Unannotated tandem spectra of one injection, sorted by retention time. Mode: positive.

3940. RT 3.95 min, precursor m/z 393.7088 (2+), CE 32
large, over 25% | 70.0653 84.0444 384.7037 110.0714 129.1027 86.0962 187.1445 393.7088 84.0809 328.1646

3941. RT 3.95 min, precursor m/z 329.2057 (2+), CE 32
large, over 25% | 129.1024 329.2099 442.2785 84.0808
small, up to 25% | 197.1035 116.0709 214.1302 443.2827 70.0651 285.6906

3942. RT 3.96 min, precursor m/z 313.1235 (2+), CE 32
large, over 25% | 299.0620 164.1074
small, up to 25% | 281.0524 110.0714 290.1219 91.0543 149.0250 283.0331 94.0655 156.0490

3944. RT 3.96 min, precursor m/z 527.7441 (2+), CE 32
large, over 25% | 527.7432 471.2019 110.0714 86.0965
small, up to 25% | 471.7001 844.3474 243.1081 187.1443 101.0708 84.0443

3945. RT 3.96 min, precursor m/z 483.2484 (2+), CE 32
large, over 25% | 110.0716 483.2494 84.0809 129.1027 84.0444 130.0504 136.0760 147.0770 105.0658 571.9355

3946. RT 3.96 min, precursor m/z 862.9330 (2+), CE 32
large, over 25% | 862.9257 755.8711 756.3588 187.1440
small, up to 25% | 129.1028 756.8672 747.3447 746.8535 261.1591 215.1405

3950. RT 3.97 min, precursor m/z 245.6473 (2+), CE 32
large, over 25% | 129.1023 74.0600 240.1343 84.0446 84.0813 56.0501
small, up to 25% | 371.2322 389.2423 86.0965 260.2010

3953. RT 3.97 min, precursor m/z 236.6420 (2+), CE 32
large, over 25% | 223.0639 129.1020 207.0697 84.0443 56.0499 240.1348
small, up to 25% | 222.9780 84.0809 86.0959 204.9647

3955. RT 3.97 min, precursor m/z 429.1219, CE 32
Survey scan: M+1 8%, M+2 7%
large, over 25% | 429.1217
small, up to 25% | 411.1112 393.1015 235.0617 217.0516

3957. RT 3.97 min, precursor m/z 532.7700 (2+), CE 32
large, over 25% | 532.7707 187.1442 461.5483
small, up to 25% | 476.2278 691.8187 461.8807 692.3137 101.0710 147.0768 110.0719

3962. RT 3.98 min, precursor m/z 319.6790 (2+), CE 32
large, over 25% | 206.0850 205.0819 86.0965 87.1001 84.0809 129.1024
small, up to 25% | 230.1216 130.0492 147.0764 160.0797

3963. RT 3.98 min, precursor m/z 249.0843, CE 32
large, over 25% | 231.0654 120.0809 234.9499 186.0901
small, up to 25% | 231.1104 84.9595 128.0648 87.0995 84.0433

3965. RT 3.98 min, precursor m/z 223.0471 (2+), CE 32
large, over 25% | 225.0430
small, up to 25% | 207.0324 205.0368 227.0220 214.0417 209.0122 134.9766 143.9819 159.0472 196.0318

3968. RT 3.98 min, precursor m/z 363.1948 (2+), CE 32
large, over 25% | 84.0812 106.0497 129.1018 84.0449 60.0447 110.0714 223.1083 217.0803 136.0764 101.0712

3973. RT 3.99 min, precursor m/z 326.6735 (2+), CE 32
large, over 25% | 317.6696 74.0604 84.0444 203.1027 318.1718 241.1553 308.6667 86.0962 338.2088 56.0499

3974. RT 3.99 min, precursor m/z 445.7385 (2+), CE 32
large, over 25% | 445.7383 389.1965
small, up to 25% | 116.0708 389.6974 222.6560 70.0652 110.0712 143.0818 287.1758 161.0930

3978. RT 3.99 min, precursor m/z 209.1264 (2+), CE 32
large, over 25% | 154.6079 177.6105 84.0445 266.1605 240.1455 288.2030 70.0653 69.0700 181.0973 86.0966

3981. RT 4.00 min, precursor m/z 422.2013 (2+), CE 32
large, over 25% | 86.0965 422.2065
small, up to 25% | 116.0706 730.3083 70.0652 501.2307 615.2754 386.2107 84.0811 110.0710

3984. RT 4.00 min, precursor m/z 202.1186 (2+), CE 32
large, over 25% | 288.2031 86.0964 70.0289 74.0237
small, up to 25% | 70.0650 175.1193 199.1181 112.0870 289.2055 115.0864

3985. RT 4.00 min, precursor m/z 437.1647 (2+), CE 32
large, over 25% | 70.0653 84.0446 227.0646 101.0711 260.1282
small, up to 25% | 355.1232 181.0611 163.0712 76.0395 185.0921

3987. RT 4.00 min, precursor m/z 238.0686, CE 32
large, over 25% | 224.0644 192.1024 141.0162 146.0962
small, up to 25% | 123.0053 208.0696 73.0469 205.9634 223.9794 225.0423

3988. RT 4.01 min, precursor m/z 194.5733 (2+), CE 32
large, over 25% | 120.0444 86.0965 84.9596 261.0393 147.9655 125.0714 135.0448
small, up to 25% | 215.0347 103.9394 189.0547

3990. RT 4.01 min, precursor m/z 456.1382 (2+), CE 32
large, over 25% | 456.1365
small, up to 25% | 84.0445 110.0709 70.0654 129.1028 427.6283 84.0813 159.0748 115.0872 102.0549

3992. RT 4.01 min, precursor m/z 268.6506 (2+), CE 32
large, over 25% | 232.0969 186.0916 86.0966 136.0617 250.1091 84.0448 156.0271 204.1022 270.9562 110.0709

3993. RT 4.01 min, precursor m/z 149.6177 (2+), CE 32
large, over 25% | 89.0730 103.0887 94.0651 112.1121 82.0654 105.9348 84.9598 121.0284
small, up to 25% | 149.6176 84.0806

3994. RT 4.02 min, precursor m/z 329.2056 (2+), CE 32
large, over 25% | 129.1024 329.2063 442.2799 84.0809
small, up to 25% | 116.0711 197.1016 110.0717 84.0441 277.1760 156.0765

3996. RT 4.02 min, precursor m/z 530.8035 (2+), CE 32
large, over 25% | 129.1023 530.8039 84.0808
small, up to 25% | 186.1238 490.2623 589.3312 203.1026 415.7580 472.2756 147.0765

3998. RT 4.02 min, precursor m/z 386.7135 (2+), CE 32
large, over 25% | 129.1024 386.7138 86.0965 110.0714 84.0808
small, up to 25% | 240.1344 106.0500 84.0444 244.1327 70.0655

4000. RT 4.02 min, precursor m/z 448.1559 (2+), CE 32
large, over 25% | 72.0809 110.0715 159.0769 84.0447 70.0654
small, up to 25% | 84.0810 129.1027 136.0766 541.1868 564.9115

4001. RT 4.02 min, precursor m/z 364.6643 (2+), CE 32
large, over 25% | 130.0502 84.0443 110.0714 147.0768 368.1187 86.0966 102.0553 116.0705
small, up to 25% | 88.0394 101.0716

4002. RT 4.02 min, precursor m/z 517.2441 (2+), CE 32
large, over 25% | 159.0768 129.1021 72.0809 141.0658 106.0501 187.0721 84.0808 102.0549 84.0445 847.4142

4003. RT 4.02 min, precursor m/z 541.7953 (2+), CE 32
large, over 25% | 541.7947 129.1023
small, up to 25% | 724.4001 84.0808 203.1028 611.3127 426.7491 852.4926 512.2443 140.0707

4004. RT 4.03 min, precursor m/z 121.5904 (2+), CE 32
large, over 25% | 107.0730 94.0650 121.5901 84.9597 93.0567 148.1120 111.0233 134.0965
small, up to 25% | 88.9523 93.0130

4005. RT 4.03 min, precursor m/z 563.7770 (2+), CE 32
large, over 25% | 563.7765
small, up to 25% | 548.7708 541.7631 191.0404 448.7307 542.2632 549.2724 554.7692 1104.5684 526.7568

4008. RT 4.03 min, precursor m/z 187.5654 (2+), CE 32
large, over 25% | 172.9924 80.9449
small, up to 25% | 159.9845 116.9661 124.0392 144.9973 154.9845 116.0716 131.9540 98.9558

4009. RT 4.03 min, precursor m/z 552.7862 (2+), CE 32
large, over 25% | 552.7857
small, up to 25% | 234.1087 147.0766 544.2720 1082.5841 530.7718 129.1022 130.0501 84.0445 355.1607

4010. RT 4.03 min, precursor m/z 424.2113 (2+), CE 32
large, over 25% | 72.0809 129.1024 106.0502 138.1280 294.1828 84.0809 353.2196 240.1332 86.0965 335.2067

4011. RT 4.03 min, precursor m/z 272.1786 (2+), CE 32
large, over 25% | 74.0601 129.1023 84.0444 86.0964 72.0808 84.0808 56.0498 203.1026 313.2606
small, up to 25% | 240.1336

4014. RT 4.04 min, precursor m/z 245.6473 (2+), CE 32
large, over 25% | 129.1023 74.0600 84.0445 240.1344 84.0808
small, up to 25% | 419.2239 186.1237 234.1081 56.0499 371.2296

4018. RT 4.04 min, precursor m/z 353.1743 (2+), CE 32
large, over 25% | 86.0965 129.1023 88.0395 84.0809 132.1020
small, up to 25% | 175.0715 84.0445 574.2408 72.0808 130.0505

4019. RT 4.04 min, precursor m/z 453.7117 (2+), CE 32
large, over 25% | 147.0766 130.0499 84.0444
small, up to 25% | 129.0662 240.0959 102.0548 101.0712 218.1136 201.1240 84.0810

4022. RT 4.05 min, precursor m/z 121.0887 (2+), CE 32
large, over 25% | 121.0885 107.0730
small, up to 25% | 94.0652 84.9599 148.1127 93.0566 111.0234 134.0965 88.9526 93.0127

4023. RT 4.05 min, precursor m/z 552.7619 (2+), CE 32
large, over 25% | 234.1086 1082.5828 147.0769 544.2718 129.1023 130.0501 530.7722 355.1575 488.7528 84.0448

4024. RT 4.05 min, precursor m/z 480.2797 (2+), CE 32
large, over 25% | 129.1024 480.2818 240.1346 84.0808
small, up to 25% | 471.2756 186.1240 490.2632 589.3320 371.2277 702.4135

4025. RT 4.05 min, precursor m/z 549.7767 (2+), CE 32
large, over 25% | 549.7772 201.1236 711.3849 110.0715
small, up to 25% | 129.1025 86.0966 541.2641 84.0809 474.5930 527.7647

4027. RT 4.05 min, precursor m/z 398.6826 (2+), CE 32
large, over 25% | 110.0716 201.1230 392.1988 84.0446 86.0965 129.1019 392.5350 84.0807 147.0773 156.0764

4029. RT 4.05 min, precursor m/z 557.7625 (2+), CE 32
large, over 25% | 557.7632 129.1024 110.0715 201.1235 535.7517 84.0809 535.2475 548.7604 86.0965 526.7465

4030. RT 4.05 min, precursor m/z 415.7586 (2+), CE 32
large, over 25% | 129.1024 84.0809 415.7583
small, up to 25% | 186.1241 86.0964 589.3303 197.1640 490.2610 147.0768 407.2449

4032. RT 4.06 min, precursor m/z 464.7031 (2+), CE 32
large, over 25% | 84.0445 84.0807 129.1021 136.0758 129.0664 671.3006 110.0715 240.0954 86.0963 102.0548

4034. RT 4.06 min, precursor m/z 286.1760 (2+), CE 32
large, over 25% | 72.0809 74.0603 129.1017 86.0963 272.1800 84.0811 84.0447 203.1036 272.6800 56.0500

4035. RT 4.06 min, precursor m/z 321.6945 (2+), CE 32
large, over 25% | 84.0444 72.0809 134.0452 238.1180 129.1017 84.0812 86.0966 88.0391 101.0716
small, up to 25% | 74.0602

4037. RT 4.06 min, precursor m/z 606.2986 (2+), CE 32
large, over 25% | 606.2991 129.1022 110.0714
small, up to 25% | 86.0960 136.0756 492.2368 84.0807 549.7471 820.4206 597.7736

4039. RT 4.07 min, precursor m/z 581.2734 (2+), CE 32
large, over 25% | 234.1086 147.0766 130.0501 159.0765 141.0658 581.2742 129.1024 187.0715 84.0445 217.0819

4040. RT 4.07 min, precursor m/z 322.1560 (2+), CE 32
large, over 25% | 84.0445 72.0810 134.0448 88.0393 86.0968 84.0813 129.1032 238.1191 110.0718 101.0715

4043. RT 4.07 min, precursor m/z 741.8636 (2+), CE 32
large, over 25% | 634.7972 741.8668 187.1442 635.2966
small, up to 25% | 1268.5898 129.1024 110.0713 590.2750 215.1391 218.1500

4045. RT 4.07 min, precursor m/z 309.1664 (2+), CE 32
large, over 25% | 72.0809 116.0706 518.2554 403.2304
small, up to 25% | 84.0807 200.0379 70.0651 129.1027 110.0713 274.1835

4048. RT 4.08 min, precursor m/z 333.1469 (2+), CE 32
large, over 25% | 110.0715 120.0810 70.0649 84.0442 136.0760
small, up to 25% | 129.1028 315.1963 84.0808 231.1117 86.0964

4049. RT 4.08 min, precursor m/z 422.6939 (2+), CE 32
large, over 25% | 86.0965 70.0652 110.0715
small, up to 25% | 84.0809 129.1022 731.2897 501.2416 84.0446 201.1240 616.2649

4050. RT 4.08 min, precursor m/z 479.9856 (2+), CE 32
large, over 25% | 110.0714 129.1023 84.0445 84.0808 130.0498 88.0394 136.0762 147.0766 133.0608 86.0964

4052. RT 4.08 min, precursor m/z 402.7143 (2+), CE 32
large, over 25% | 402.7150 110.0713 129.1020 84.0439 84.0804 86.0961 74.0600 346.1736 72.0808
small, up to 25% | 393.7100

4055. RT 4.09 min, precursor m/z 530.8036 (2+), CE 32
large, over 25% | 201.1234 110.0714 156.0769 86.0964 129.1024 681.8855
small, up to 25% | 682.3842 84.0809 525.2894 229.1183

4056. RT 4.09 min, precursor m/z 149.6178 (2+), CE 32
large, over 25% | 103.0888 89.0732 94.0653 112.1125 82.0652 105.9349 84.9595
small, up to 25% | 121.0289 149.6181 84.0810

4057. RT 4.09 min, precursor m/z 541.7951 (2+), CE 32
large, over 25% | 110.0717 129.1030 541.7903 84.0808 105.0662 86.0966 84.0441
small, up to 25% | 703.8423 201.1250 703.3366

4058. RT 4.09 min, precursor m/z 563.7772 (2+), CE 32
large, over 25% | 110.0717 201.1235 531.2960 563.7725 129.1023 156.0772 796.9374
small, up to 25% | 548.9260 84.0813 530.9656

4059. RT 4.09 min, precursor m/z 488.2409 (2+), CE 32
large, over 25% | 147.0766 72.0809 234.1085 129.1024 130.0491 84.0445 84.0808 101.0709 742.3701 217.0818

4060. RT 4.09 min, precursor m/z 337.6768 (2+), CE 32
large, over 25% | 84.0444 86.0964 297.1556 288.1513 397.1834 525.2436
small, up to 25% | 102.0551 70.0656 414.2094 132.1020

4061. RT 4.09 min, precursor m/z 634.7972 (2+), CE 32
large, over 25% | 634.7976
small, up to 25% | 110.0714 129.1023 590.2739 157.0974 218.1501 626.2891 101.0711 625.7935 216.0980

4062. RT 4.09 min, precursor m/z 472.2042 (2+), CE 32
large, over 25% | 110.0715 129.1024 357.6703 84.0808 454.2809 577.2723 462.2455 463.6932 175.1190
small, up to 25% | 70.0652

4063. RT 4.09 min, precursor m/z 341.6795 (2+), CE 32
large, over 25% | 319.6865 110.0715 86.0965 84.0810 240.1405 323.1588 129.1024 320.1851 305.1483
small, up to 25% | 156.0779

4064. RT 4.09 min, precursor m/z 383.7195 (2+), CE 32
large, over 25% | 110.0715 84.0809 129.1023 156.0776 86.0966
small, up to 25% | 141.1018 379.4619 372.2106 379.2144 372.4649

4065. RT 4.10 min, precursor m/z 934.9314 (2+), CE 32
large, over 25% | 934.9176
small, up to 25% | 129.1027 926.4089 925.9141 386.1989 882.3974 882.8886 806.4009 1483.6254 1063.4401

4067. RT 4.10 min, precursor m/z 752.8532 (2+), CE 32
large, over 25% | 752.8585 187.1441 645.7881
small, up to 25% | 646.2892 1290.5679 1291.5708 129.1020 646.7838 215.1371 708.3301

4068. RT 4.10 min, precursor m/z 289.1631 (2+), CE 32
large, over 25% | 243.0798 116.0709 86.0965 129.1027 70.0651 84.0805 110.0719
small, up to 25% | 146.0265 233.1092 209.1001

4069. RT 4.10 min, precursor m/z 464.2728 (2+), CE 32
large, over 25% | 464.2726 129.1024 84.0809 136.0760 110.0715 156.0772
small, up to 25% | 86.0964 455.2658 455.7608 249.0978

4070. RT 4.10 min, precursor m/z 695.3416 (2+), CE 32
large, over 25% | 695.3409 129.1022 110.0717
small, up to 25% | 133.0610 136.0756 689.6441 683.6420 138.0552 234.1086 686.3268

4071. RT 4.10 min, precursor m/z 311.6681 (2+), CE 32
large, over 25% | 129.1023 84.0808 74.0601 84.0444 72.0810
small, up to 25% | 182.0800 136.0762 86.0965 362.2074 165.0552

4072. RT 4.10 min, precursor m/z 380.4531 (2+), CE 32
large, over 25% | 70.0653 187.1443 110.0716 84.0811 86.0966 129.1026 436.1820 84.0443 217.0643
small, up to 25% | 376.4202

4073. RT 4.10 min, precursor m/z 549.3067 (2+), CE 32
large, over 25% | 549.3071 129.1024
small, up to 25% | 84.0809 203.1028 529.3103 110.0715 156.0772 201.1238 240.1341 222.1246

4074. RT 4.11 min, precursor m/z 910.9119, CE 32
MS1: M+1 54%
large, over 25% | 129.1023 84.0811 138.0558 110.0699 559.9010 266.7279

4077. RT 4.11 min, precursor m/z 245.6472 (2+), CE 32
large, over 25% | 129.1025 74.0602 84.0445 183.9123 240.1348 84.0808
small, up to 25% | 56.0499 86.0964 371.2300 113.0345

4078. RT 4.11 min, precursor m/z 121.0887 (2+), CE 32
large, over 25% | 121.0884
small, up to 25% | 84.9597 107.0732 94.0651 111.0233 148.1120 93.0572 134.0968 97.0078 93.0702

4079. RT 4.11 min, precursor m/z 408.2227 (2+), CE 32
large, over 25% | 110.0714 84.0809 156.0770 403.7047 129.1023 86.0964 201.1242 403.9522 379.2073 379.4509

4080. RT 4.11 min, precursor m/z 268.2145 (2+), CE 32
large, over 25% | 268.2144 259.7016 112.1122 250.6962 260.2029 84.0809 407.2909
small, up to 25% | 58.0654 213.1624 222.1682

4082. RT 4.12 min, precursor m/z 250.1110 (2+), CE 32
large, over 25% | 110.0715 88.0394 86.0964 253.0941 308.0991 69.0702 332.0972
small, up to 25% | 269.1617 287.0792 220.1028

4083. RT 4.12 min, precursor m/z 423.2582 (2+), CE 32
large, over 25% | 423.2590 129.1024 84.0809 70.0653
small, up to 25% | 203.1030 275.1713 204.1354 615.4196 74.0600 130.0864

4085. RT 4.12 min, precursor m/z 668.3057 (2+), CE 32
large, over 25% | 668.3080 216.0980 193.0823 159.0763 928.4418 129.1022 141.0662 187.0715 101.0714
small, up to 25% | 187.1084

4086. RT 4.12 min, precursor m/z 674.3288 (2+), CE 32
large, over 25% | 674.3291
small, up to 25% | 665.3237 129.1023 665.8225 691.3389 576.3093 552.2939 227.0659 355.1617 819.4330

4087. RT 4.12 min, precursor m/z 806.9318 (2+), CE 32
large, over 25% | 806.9214
small, up to 25% | 156.0771 201.1235 738.4059 343.1638 738.9004 229.1189 1086.5751 949.5109 798.4156

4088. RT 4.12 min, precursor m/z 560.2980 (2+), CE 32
large, over 25% | 560.2968
small, up to 25% | 129.1026 551.7879 828.9153 516.7787 551.2990 203.1008 110.0716 84.0808 829.4050

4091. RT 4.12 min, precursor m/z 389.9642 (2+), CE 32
large, over 25% | 129.1023 110.0714 86.0966 84.0810 156.0765
small, up to 25% | 132.1018 130.1056 84.0445 240.1347 128.1070

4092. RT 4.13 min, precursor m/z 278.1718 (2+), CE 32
large, over 25% | 116.0707 136.0758
small, up to 25% | 70.0652 262.1073 119.0492 114.0551 147.0444

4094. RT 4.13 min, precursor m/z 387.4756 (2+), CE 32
large, over 25% | 86.0964 129.1030 110.0715 84.0441 88.0393 132.1028 201.1262 84.0812
small, up to 25% | 70.0653 70.0289

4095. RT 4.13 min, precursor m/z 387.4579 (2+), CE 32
large, over 25% | 86.0967 84.0443 129.1029 110.0714 132.1028 88.0393 84.0807
small, up to 25% | 70.0289 70.0652 254.1243

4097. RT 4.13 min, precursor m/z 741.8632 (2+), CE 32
large, over 25% | 634.7974 741.8672 187.1442 635.2971
small, up to 25% | 1268.5897 129.1024 110.0714 590.2720 215.1390 218.1498

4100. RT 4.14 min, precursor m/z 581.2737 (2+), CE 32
large, over 25% | 234.1079 147.0768 129.1024 130.0495 84.0444 159.0771 141.0662 110.0718 84.0809 187.0716

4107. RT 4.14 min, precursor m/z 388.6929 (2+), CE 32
large, over 25% | 86.0965 132.1021 129.1024 84.0444
small, up to 25% | 128.1069 88.0394 84.0807 644.2833 254.1248 87.1001

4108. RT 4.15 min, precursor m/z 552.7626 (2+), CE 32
large, over 25% | 147.0768 234.1084 129.1024 130.0496 355.1626 84.0444 217.0825 84.0808 101.0714 337.1506

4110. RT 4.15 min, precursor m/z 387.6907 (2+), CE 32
large, over 25% | 86.0965 132.1021 84.0445
small, up to 25% | 254.1248 88.0394 643.2800 271.1515 247.1288 87.0554 528.2534

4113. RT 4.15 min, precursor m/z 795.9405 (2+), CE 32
large, over 25% | 795.9313 110.0714
small, up to 25% | 156.0769 129.1022 201.1222 343.1616 414.1946 266.1610 787.4216 249.0995

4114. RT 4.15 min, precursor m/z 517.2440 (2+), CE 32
large, over 25% | 129.1025 84.0446 84.0808 132.0771 130.0661 88.0392 87.0553 159.0930 101.0713
small, up to 25% | 72.0808

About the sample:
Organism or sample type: Homo sapiens
Acquired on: Thermo Q Exactive HF-X Orbitrap
Preparation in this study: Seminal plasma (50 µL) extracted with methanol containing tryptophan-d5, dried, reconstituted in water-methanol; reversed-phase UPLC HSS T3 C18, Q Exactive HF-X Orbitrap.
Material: seminal plasma
Clinical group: low semen quality
Birth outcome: Live birth
Sample: seminal quality: LSQ
Study: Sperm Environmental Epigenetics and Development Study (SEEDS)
